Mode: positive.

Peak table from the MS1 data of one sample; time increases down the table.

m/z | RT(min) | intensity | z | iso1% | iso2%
140.999 | 11.36 | 1.4e1 | - | - | -
102.507 | 11.37 | 3.0e0 | - | - | -
497.330 | 11.37 | 1.1e1 | - | - | -
529.264 | 11.37 | 9.1e0 | - | - | -
632.196 | 11.38 | 1.6e1 | - | - | -
240.102 | 11.38 | 1.3e1 | - | - | -
145.962 | 11.38 | 9.1e0 | - | - | -
139.989 | 11.39 | 3.2e1 | - | - | -
412.219 | 11.39 | 2.2e1 | - | - | -
497.320 | 11.39 | 1.2e1 | - | - | -
101.509 | 11.39 | 5.1e0 | - | - | -
635.220 | 11.40 | 2.0e1 | - | - | -
489.264 | 11.40 | 1.6e1 | - | - | -
637.209 | 11.40 | 8.1e0 | - | - | -
333.255 | 11.41 | 3.3e1 | - | - | -
535.227 | 11.41 | 5.3e0 | - | - | -
109.523 | 11.42 | 4.1e0 | - | - | -
139.993 | 11.42 | 3.5e1 | - | - | -
102.032 | 11.42 | 4.1e0 | - | - | -
490.276 | 11.42 | 4.1e0 | - | - | -
241.886 | 11.43 | 1.8e1 | - | - | -
130.970 | 11.44 | 2.2e1 | - | - | -
141.000 | 11.44 | 1.8e1 | - | - | -
261.227 | 11.45 | 3.2e1 | - | - | -
154.995 | 11.45 | 1.4e1 | - | - | -
143.964 | 11.46 | 2.6e1 | - | - | -
278.635 | 11.46 | 5.1e0 | - | - | -
568.228 | 11.47 | 1.5e1 | - | - | -
158.002 | 11.47 | 1.2e1 | - | - | -
124.963 | 11.47 | 5.1e0 | - | - | -
100.013 | 11.47 | 1.3e1 | - | - | -
632.204 | 11.48 | 1.2e1 | - | - | -
114.974 | 11.49 | 8.1e0 | - | - | -
149.954 | 11.49 | 8.1e0 | - | - | -
337.284 | 11.50 | 3.1e1 | - | - | -
261.234 | 11.50 | 2.2e1 | - | - | -
334.246 | 11.50 | 8.1e0 | - | - | -
407.181 | 11.50 | 5.1e0 | - | - | -
159.965 | 11.51 | 9.6e0 | - | - | -
156.990 | 11.51 | 8.1e0 | - | - | -
529.249 | 11.51 | 8.1e0 | - | - | -
633.241 | 11.52 | 8.1e0 | - | - | -
100.510 | 11.53 | 3.1e1 | - | - | -
130.967 | 11.53 | 1.9e1 | - | - | -
154.982 | 11.53 | 1.4e1 | - | - | -
130.009 | 11.53 | 8.1e0 | - | - | -
165.994 | 11.53 | 1.2e1 | - | - | -
508.288 | 11.53 | 4.5e0 | - | - | -
169.987 | 11.54 | 1.1e1 | - | - | -
309.202 | 11.54 | 6.1e0 | - | - | -
184.988 | 11.55 | 2.8e1 | - | - | -
469.234 | 11.55 | 2.6e1 | - | - | -
561.185 | 11.55 | 9.1e0 | - | - | -
281.077 | 11.55 | 2.0e0 | - | - | -
112.520 | 11.56 | 2.1e1 | - | - | -
241.891 | 11.56 | 1.8e1 | - | - | -
527.248 | 11.56 | 9.7e0 | - | - | -
201.014 | 11.56 | 5.1e0 | - | - | -
281.602 | 11.56 | 3.0e0 | - | - | -
337.280 | 11.57 | 2.7e1 | - | - | -
113.016 | 11.57 | 1.6e1 | - | - | -
110.525 | 11.57 | 6.1e0 | - | - | -
141.000 | 11.58 | 1.6e1 | - | - | -
145.960 | 11.58 | 9.1e0 | - | - | -
529.267 | 11.58 | 5.1e0 | - | - | -
101.014 | 11.58 | 5.1e0 | - | - | -
161.970 | 11.59 | 3.0e0 | - | - | -
463.234 | 11.59 | 2.0e0 | - | - | -
182.972 | 11.62 | 1.8e1 | - | - | -
100.012 | 11.62 | 8.9e0 | - | - | -
160.985 | 11.62 | 4.1e0 | - | - | -
178.990 | 11.62 | 3.0e0 | - | - | -
154.991 | 11.63 | 1.9e1 | - | - | -
101.510 | 11.63 | 1.0e1 | - | - | -
213.900 | 11.63 | 5.1e0 | - | - | -
579.294 | 11.64 | 2.2e1 | - | - | -
100.964 | 11.64 | 5.1e0 | - | - | -
130.970 | 11.64 | 1.9e1 | - | - | -
112.961 | 11.64 | 7.1e0 | - | - | -
469.245 | 11.65 | 2.4e1 | - | - | -
187.961 | 11.67 | 3.6e0 | - | - | -
164.010 | 11.67 | 3.0e0 | - | - | -
115.967 | 11.68 | 2.3e1 | - | - | -
241.890 | 11.68 | 1.8e1 | - | - | -
165.988 | 11.68 | 1.4e1 | - | - | -
158.009 | 11.68 | 1.1e1 | - | - | -
101.077 | 11.68 | 9.1e0 | - | - | -
102.130 | 11.68 | 5.1e0 | - | - | -
113.088 | 11.68 | 2.0e0 | - | - | -
137.978 | 11.69 | 8.1e0 | - | - | -
635.160 | 11.69 | 6.1e0 | - | - | -
529.274 | 11.70 | 8.1e0 | - | - | -
113.019 | 11.71 | 1.9e1 | - | - | -
102.510 | 11.71 | 6.1e0 | - | - | -
434.255 | 11.71 | 4.1e0 | - | - | -
102.088 | 11.71 | 3.0e0 | - | - | -
184.079 | 11.71 | 2.0e0 | - | - | -
184.993 | 11.72 | 2.7e1 | - | - | -
144.982 | 11.73 | 1.1e1 | - | - | -
313.910 | 11.73 | 4.6e0 | - | - | -
261.219 | 11.74 | 1.2e1 | - | - | -
100.015 | 11.74 | 9.1e0 | - | - | -
101.510 | 11.74 | 8.1e0 | - | - | -
394.342 | 11.75 | 2.0e0 | - | - | -
336.275 | 11.75 | 9.1e0 | - | - | -
110.518 | 11.75 | 6.0e0 | - | - | -
489.264 | 11.77 | 1.6e1 | - | - | -
125.982 | 11.77 | 6.3e0 | - | - | -
306.901 | 11.77 | 5.1e0 | - | - | -
140.962 | 11.78 | 1.0e1 | - | - | -
165.995 | 11.79 | 1.3e1 | - | - | -
309.205 | 11.79 | 6.7e0 | - | - | -
102.097 | 11.79 | 5.1e0 | - | - | -
223.165 | 11.79 | 3.0e0 | - | - | -
650.218 | 11.80 | 2.0e0 | - | - | -
101.071 | 11.80 | 1.2e1 | - | - | -
169.987 | 11.80 | 1.0e1 | - | - | -
153.985 | 11.80 | 5.1e0 | - | - | -
282.922 | 11.80 | 5.1e0 | - | - | -
111.689 | 11.80 | 4.1e0 | - | - | -
146.982 | 11.80 | 4.1e0 | - | - | -
110.979 | 11.80 | 3.4e0 | - | - | -
591.094 | 11.80 | 3.0e0 | - | - | -
337.288 | 11.82 | 2.3e1 | 1 | 17 | -
184.988 | 11.83 | 3.3e1 | - | - | -
186.955 | 11.83 | 2.3e1 | - | - | -
101.015 | 11.84 | 5.1e0 | - | - | -
128.953 | 11.85 | 2.2e1 | - | - | -
131.531 | 11.85 | 3.0e0 | - | - | -
112.520 | 11.86 | 1.9e1 | - | - | -
159.974 | 11.86 | 1.3e1 | - | - | -
100.963 | 11.86 | 5.1e0 | - | - | -
572.457 | 11.86 | 1.4e1 | - | - | -
117.962 | 11.86 | 1.2e1 | - | - | -
243.889 | 11.87 | 1.2e1 | - | - | -
112.957 | 11.87 | 9.9e0 | - | - | -
322.308 | 11.87 | 8.1e0 | - | - | -
112.974 | 11.88 | 6.1e0 | - | - | -
113.016 | 11.89 | 2.0e1 | - | - | -
591.112 | 11.89 | 2.0e0 | - | - | -
241.887 | 11.90 | 2.1e1 | - | - | -
533.371 | 11.90 | 9.1e0 | - | - | -
102.126 | 11.90 | 5.1e0 | - | - | -
108.971 | 11.90 | 3.4e0 | - | - | -
478.312 | 11.90 | 3.0e0 | - | - | -
528.416 | 11.91 | 2.3e1 | - | - | -
247.221 | 11.91 | 3.0e0 | - | - | -
487.172 | 11.91 | 3.0e0 | - | - | -
313.239 | 11.91 | 2.4e1 | - | - | -
147.947 | 11.91 | 7.8e0 | - | - | -
547.379 | 11.91 | 3.0e0 | - | - | -
522.294 | 11.92 | 1.8e1 | - | - | -
182.968 | 11.92 | 1.7e1 | - | - | -
145.958 | 11.92 | 1.5e1 | - | - | -
446.318 | 11.92 | 9.0e0 | - | - | -
163.996 | 11.92 | 6.1e0 | - | - | -
102.012 | 11.92 | 3.9e0 | - | - | -
445.320 | 11.93 | 3.8e1 | - | - | -
322.304 | 11.93 | 1.1e1 | - | - | -
349.303 | 11.93 | 8.1e0 | - | - | -
178.999 | 11.93 | 6.1e0 | - | - | -
149.476 | 11.93 | 2.0e0 | - | - | -
484.397 | 11.94 | 3.8e1 | - | - | -
366.333 | 11.95 | 3.7e1 | - | - | -
396.340 | 11.95 | 2.9e1 | 1 | 31 | -
291.261 | 11.95 | 1.6e1 | - | - | -
138.978 | 11.95 | 9.1e0 | - | - | -
110.525 | 11.95 | 6.1e0 | - | - | -
555.404 | 11.95 | 4.1e0 | - | - | -
114.021 | 11.96 | 4.1e0 | - | - | -
140.997 | 11.97 | 2.5e1 | - | - | -
522.311 | 11.97 | 1.3e1 | - | - | -
313.901 | 11.97 | 6.1e0 | - | - | -
102.038 | 11.97 | 4.1e0 | - | - | -
151.987 | 11.97 | 3.0e0 | - | - | -
305.274 | 11.97 | 5.1e0 | - | - | -
115.965 | 11.98 | 2.5e1 | - | - | -
108.021 | 11.98 | 3.0e0 | - | - | -
403.301 | 11.98 | 3.0e0 | - | - | -
313.244 | 11.99 | 1.7e1 | - | - | -
371.283 | 11.99 | 1.5e1 | - | - | -
101.013 | 11.99 | 8.1e0 | - | - | -
356.171 | 11.99 | 4.1e0 | - | - | -
112.522 | 12.01 | 2.6e1 | - | - | -
101.075 | 12.01 | 1.3e1 | - | - | -
455.300 | 12.02 | 1.6e1 | - | - | -
142.992 | 12.02 | 7.9e0 | - | - | -
102.511 | 12.02 | 4.1e0 | - | - | -
109.520 | 12.02 | 4.1e0 | - | - | -
410.352 | 12.02 | 3.0e1 | - | - | -
579.300 | 12.02 | 1.5e1 | - | - | -
188.985 | 12.02 | 4.1e0 | - | - | -
113.020 | 12.03 | 2.2e1 | - | - | -
441.364 | 12.03 | 1.3e1 | - | - | -
151.103 | 12.03 | 4.1e0 | - | - | -
111.987 | 12.04 | 1.3e1 | - | - | -
117.963 | 12.04 | 1.0e1 | - | - | -
114.016 | 12.04 | 7.1e0 | - | - | -
207.030 | 12.04 | 2.0e0 | - | - | -
156.984 | 12.05 | 1.1e1 | - | - | -
157.083 | 12.05 | 2.0e0 | - | - | -
161.109 | 12.06 | 3.0e0 | - | - | -
241.889 | 12.07 | 2.8e1 | - | - | -
130.970 | 12.07 | 2.0e1 | - | - | -
468.398 | 12.07 | 1.2e1 | - | - | -
507.268 | 12.07 | 6.1e0 | - | - | -
560.197 | 12.07 | 3.0e0 | - | - | -
143.967 | 12.08 | 2.7e1 | - | - | -
371.291 | 12.08 | 2.2e1 | - | - | -
494.292 | 12.08 | 3.0e0 | - | - | -
404.287 | 12.08 | 2.0e0 | - | - | -
165.989 | 12.08 | 1.6e1 | - | - | -
336.298 | 12.09 | 2.0e1 | - | - | -
108.965 | 12.09 | 5.1e0 | - | - | -
440.369 | 12.11 | 2.4e1 | - | - | -
163.995 | 12.11 | 8.1e0 | - | - | -
103.960 | 12.11 | 4.1e0 | - | - | -
102.507 | 12.12 | 6.1e0 | - | - | -
108.965 | 12.13 | 5.1e0 | - | - | -
101.013 | 12.13 | 6.1e0 | - | - | -
149.998 | 12.13 | 4.1e0 | - | - | -
544.721 | 12.13 | 3.0e0 | - | - | -
454.382 | 12.14 | 2.3e1 | - | - | -
140.962 | 12.14 | 1.0e1 | - | - | -
126.973 | 12.15 | 5.1e0 | - | - | -
379.314 | 12.16 | 2.7e1 | - | - | -
323.292 | 12.16 | 4.1e0 | - | - | -
157.089 | 12.16 | 2.0e0 | - | - | -
145.965 | 12.17 | 2.0e1 | - | - | -
137.967 | 12.17 | 1.0e1 | - | - | -
446.326 | 12.17 | 9.1e0 | - | - | -
178.991 | 12.17 | 8.6e0 | - | - | -
100.961 | 12.17 | 5.1e0 | - | - | -
113.020 | 12.18 | 2.1e1 | - | - | -
313.243 | 12.18 | 2.0e1 | - | - | -
112.515 | 12.18 | 1.5e1 | - | - | -
639.177 | 12.18 | 2.0e0 | - | - | -
115.967 | 12.19 | 2.8e1 | - | - | -
182.963 | 12.19 | 1.8e1 | - | - | -
282.914 | 12.19 | 5.1e0 | - | - | -
165.985 | 12.20 | 1.3e1 | - | - | -
102.512 | 12.20 | 6.1e0 | - | - | -
143.963 | 12.21 | 3.1e1 | - | - | -
140.998 | 12.21 | 2.6e1 | - | - | -
101.010 | 12.21 | 9.0e0 | - | - | -
507.264 | 12.21 | 5.1e0 | - | - | -
128.954 | 12.22 | 2.1e1 | - | - | -
112.519 | 12.22 | 2.0e1 | - | - | -
437.378 | 12.22 | 6.9e0 | - | - | -
101.509 | 12.22 | 6.4e0 | - | - | -
110.523 | 12.24 | 6.1e0 | - | - | -
102.037 | 12.24 | 4.5e0 | - | - | -
405.280 | 12.24 | 3.4e0 | - | - | -
196.001 | 12.25 | 5.1e0 | - | - | -
109.525 | 12.26 | 5.1e0 | - | - | -
103.954 | 12.26 | 4.1e0 | - | - | -
241.891 | 12.27 | 2.4e1 | - | - | -
130.967 | 12.28 | 1.9e1 | - | - | -
111.920 | 12.28 | 2.0e0 | - | - | -
101.015 | 12.29 | 7.2e0 | - | - | -
183.972 | 12.29 | 6.1e0 | - | - | -
149.954 | 12.30 | 8.1e0 | - | - | -
107.070 | 12.30 | 2.0e0 | - | - | -
243.895 | 12.30 | 1.6e1 | - | - | -
102.130 | 12.30 | 5.1e0 | - | - | -
410.362 | 12.30 | 5.1e0 | - | - | -
142.995 | 12.31 | 1.1e1 | - | - | -
164.009 | 12.31 | 5.1e0 | - | - | -
306.892 | 12.31 | 5.1e0 | - | - | -
108.021 | 12.31 | 3.0e0 | - | - | -
181.996 | 12.32 | 3.0e0 | - | - | -
150.000 | 12.32 | 2.6e0 | - | - | -
154.990 | 12.33 | 2.3e1 | - | - | -
242.888 | 12.33 | 7.7e0 | - | - | -
223.992 | 12.34 | 1.8e1 | - | - | -
101.511 | 12.34 | 9.1e0 | - | - | -
109.972 | 12.34 | 4.1e0 | - | - | -
117.966 | 12.35 | 1.0e1 | - | - | -
183.968 | 12.35 | 6.1e0 | - | - | -
145.958 | 12.35 | 1.9e1 | - | - | -
101.073 | 12.36 | 1.4e1 | - | - | -
102.512 | 12.36 | 6.1e0 | - | - | -
115.967 | 12.37 | 2.8e1 | - | - | -
156.997 | 12.37 | 1.6e1 | - | - | -
110.020 | 12.38 | 3.8e1 | - | - | -
284.919 | 12.38 | 1.0e1 | - | - | -
125.968 | 12.38 | 9.7e0 | - | - | -
109.522 | 12.38 | 6.1e0 | - | - | -
102.038 | 12.38 | 5.1e0 | - | - | -
597.327 | 12.38 | 3.0e0 | - | - | -
223.995 | 12.39 | 9.1e0 | - | - | -
101.508 | 12.39 | 8.4e0 | - | - | -
114.988 | 12.39 | 3.0e0 | - | - | -
137.968 | 12.40 | 8.6e0 | - | - | -
303.895 | 12.40 | 7.1e0 | - | - | -
143.046 | 12.40 | 3.0e0 | - | - | -
243.891 | 12.42 | 1.7e1 | - | - | -
144.985 | 12.42 | 1.2e1 | - | - | -
223.995 | 12.42 | 9.1e0 | - | - | -
116.975 | 12.42 | 3.0e0 | - | - | -
110.955 | 12.42 | 3.0e0 | - | - | -
126.973 | 12.43 | 5.1e0 | - | - | -
151.981 | 12.43 | 5.1e0 | - | - | -
350.355 | 12.43 | 3.0e0 | - | - | -
114.018 | 12.44 | 1.0e1 | - | - | -
429.319 | 12.44 | 2.0e0 | - | - | -
100.013 | 12.45 | 1.4e1 | - | - | -
112.520 | 12.46 | 3.0e1 | - | - | -
137.973 | 12.46 | 1.4e1 | - | - | -
101.012 | 12.46 | 8.1e0 | - | - | -
144.993 | 12.46 | 1.1e1 | - | - | -
205.085 | 12.46 | 6.1e0 | - | - | -
156.996 | 12.47 | 1.0e1 | - | - | -
496.373 | 12.47 | 4.1e0 | - | - | -
141.960 | 12.48 | 3.6e1 | - | - | -
634.622 | 12.48 | 2.0e0 | - | - | -
149.028 | 12.49 | 2.2e1 | - | - | -
130.971 | 12.49 | 1.3e1 | - | - | -
103.509 | 12.49 | 2.0e0 | - | - | -
117.966 | 12.50 | 1.5e1 | - | - | -
524.374 | 12.50 | 4.7e0 | - | - | -
149.958 | 12.51 | 5.1e0 | - | - | -
301.144 | 12.52 | 1.5e1 | - | - | -
158.970 | 12.52 | 3.8e1 | - | - | -
110.022 | 12.52 | 3.1e1 | - | - | -
128.957 | 12.53 | 2.6e1 | - | - | -
473.353 | 12.53 | 1.4e1 | - | - | -
143.000 | 12.53 | 1.3e1 | - | - | -
242.894 | 12.53 | 4.5e0 | - | - | -
416.300 | 12.53 | 2.0e0 | - | - | -
101.076 | 12.54 | 9.6e0 | - | - | -
109.518 | 12.54 | 3.0e0 | - | - | -
102.128 | 12.55 | 6.1e0 | - | - | -
481.275 | 12.55 | 2.0e0 | - | - | -
113.967 | 12.56 | 3.7e1 | - | - | -
101.967 | 12.56 | 5.1e0 | - | - | -
171.155 | 12.56 | 3.0e0 | - | - | -
112.957 | 12.57 | 1.1e1 | - | - | -
109.024 | 12.57 | 3.0e0 | - | - | -
130.971 | 12.57 | 1.5e1 | - | - | -
102.090 | 12.60 | 3.0e0 | - | - | -
556.449 | 12.61 | 9.1e0 | - | - | -
112.965 | 12.61 | 8.1e0 | - | - | -
260.890 | 12.61 | 6.1e0 | - | - | -
236.952 | 12.61 | 4.1e0 | - | - | -
468.398 | 12.62 | 1.9e1 | - | - | -
171.155 | 12.62 | 3.0e0 | - | - | -
149.026 | 12.63 | 2.4e1 | - | - | -
110.520 | 12.64 | 4.1e0 | - | - | -
462.300 | 12.64 | 3.0e0 | - | - | -
429.336 | 12.65 | 2.6e1 | - | - | -
124.966 | 12.65 | 4.1e0 | - | - | -
140.999 | 12.66 | 3.4e1 | - | - | -
337.284 | 12.68 | 3.8e1 | - | - | -
100.014 | 12.68 | 1.4e1 | - | - | -
169.983 | 12.68 | 9.1e0 | - | - | -
109.973 | 12.68 | 5.1e0 | - | - | -
165.989 | 12.68 | 1.7e1 | - | - | -
130.971 | 12.68 | 1.5e1 | - | - | -
288.905 | 12.68 | 5.1e0 | - | - | -
112.520 | 12.69 | 2.9e1 | - | - | -
112.971 | 12.69 | 6.1e0 | - | - | -
510.292 | 12.69 | 5.1e0 | - | - | -
117.962 | 12.70 | 1.2e1 | - | - | -
159.964 | 12.70 | 5.1e0 | - | - | -
125.970 | 12.71 | 7.1e0 | - | - | -
102.096 | 12.71 | 5.1e0 | - | - | -
115.969 | 12.72 | 3.1e1 | - | - | -
101.010 | 12.73 | 1.0e1 | - | - | -
169.988 | 12.73 | 8.1e0 | - | - | -
195.993 | 12.73 | 5.1e0 | - | - | -
113.518 | 12.73 | 3.0e0 | - | - | -
109.522 | 12.73 | 4.1e0 | - | - | -
113.018 | 12.74 | 2.7e1 | - | - | -
338.289 | 12.74 | 1.5e1 | - | - | -
178.997 | 12.74 | 9.1e0 | - | - | -
245.891 | 12.74 | 9.1e0 | - | - | -
113.646 | 12.74 | 2.0e0 | - | - | -
108.021 | 12.74 | 2.0e0 | - | - | -
113.970 | 12.75 | 3.3e1 | - | - | -
154.972 | 12.75 | 1.8e1 | - | - | -
101.073 | 12.75 | 1.2e1 | - | - | -
101.511 | 12.75 | 1.1e1 | - | - | -
142.995 | 12.75 | 1.1e1 | - | - | -
143.964 | 12.76 | 3.3e1 | - | - | -
101.971 | 12.76 | 5.6e0 | - | - | -
128.954 | 12.77 | 2.4e1 | - | - | -
556.442 | 12.77 | 6.1e0 | - | - | -
102.506 | 12.78 | 3.0e0 | - | - | -
424.377 | 12.79 | 9.1e0 | - | - | -
452.392 | 12.79 | 8.1e0 | - | - | -
239.889 | 12.79 | 4.1e0 | - | - | -
112.522 | 12.79 | 2.2e1 | - | - | -
167.980 | 12.79 | 3.0e0 | - | - | -
109.028 | 12.80 | 4.1e0 | - | - | -
130.968 | 12.81 | 1.2e1 | - | - | -
165.990 | 12.82 | 1.8e1 | - | - | -
108.021 | 12.82 | 2.0e0 | - | - | -
110.021 | 12.84 | 3.7e1 | - | - | -
313.915 | 12.85 | 1.4e1 | - | - | -
